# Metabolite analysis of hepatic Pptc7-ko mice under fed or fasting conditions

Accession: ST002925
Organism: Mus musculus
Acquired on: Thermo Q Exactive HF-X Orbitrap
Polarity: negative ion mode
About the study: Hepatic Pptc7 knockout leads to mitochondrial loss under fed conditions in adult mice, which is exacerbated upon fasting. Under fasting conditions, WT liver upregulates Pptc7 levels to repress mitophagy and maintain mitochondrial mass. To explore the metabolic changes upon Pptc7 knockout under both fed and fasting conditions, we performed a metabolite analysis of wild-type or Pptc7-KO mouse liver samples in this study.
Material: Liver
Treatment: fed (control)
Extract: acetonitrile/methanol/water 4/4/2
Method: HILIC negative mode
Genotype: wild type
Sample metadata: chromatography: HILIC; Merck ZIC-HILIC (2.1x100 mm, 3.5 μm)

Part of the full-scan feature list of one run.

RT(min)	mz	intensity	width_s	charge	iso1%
14.24	122.9843	7.9e5	7	-	-
14.24	233.1527	7.7e5	4	-	-
14.25	82.9531	4.8e6	223	-	-
14.25	415.9902	8.2e5	7	1	19
14.25	172.9987	6.6e5	7	-	-
14.26	96.9686	2.6e6	8	-	-
14.29	154.9670	6.8e5	8	-	-
14.29	172.9172	6.1e5	8	-	-
14.31	76.9689	1.1e6	4	-	-
14.32	136.9902	2.4e6	5	-	-
14.34	172.9971	7.0e5	8	-	-
14.35	96.9686	2.1e6	2	-	-
14.36	140.9852	1.2e6	4	-	-
14.40	120.0373	1.2e6	37	-	-
14.40	155.0373	7.4e5	9	-	-
14.40	173.0001	6.8e5	9	-	-
14.42	155.1249	1.7e6	3	-	-
14.42	173.1033	1.5e6	3	1	9
14.42	233.1528	8.1e5	3	-	-
14.42	141.1236	8.0e5	3	-	-
14.43	140.9852	1.2e6	3	-	-
14.43	88.0393	1.1e6	4	-	-
14.43	172.9148	7.1e5	25	-	-
14.48	136.9349	5.8e5	10	-	-
14.52	96.9685	2.0e6	16	-	-
14.52	140.9852	1.4e6	6	-	-
14.53	136.9902	2.4e6	15	-	-
14.62	155.9460	2.4e6	503	-	-
14.63	155.1247	1.9e6	3	-	-
14.63	154.8751	1.6e6	3	-	-
14.63	173.1031	1.6e6	3	-	-
14.63	172.8089	1.4e6	3	-	-
14.63	140.9852	1.2e6	4	-	-
14.63	233.1525	8.5e5	3	-	-
14.63	141.1234	7.9e5	3	-	-
14.63	232.6927	7.8e5	3	-	-
14.63	140.9069	7.3e5	3	-	-
14.66	134.0463	1.1e6	30	-	-
14.67	101.0234	1.7e6	40	1	8
14.67	115.0390	5.9e5	108	-	-
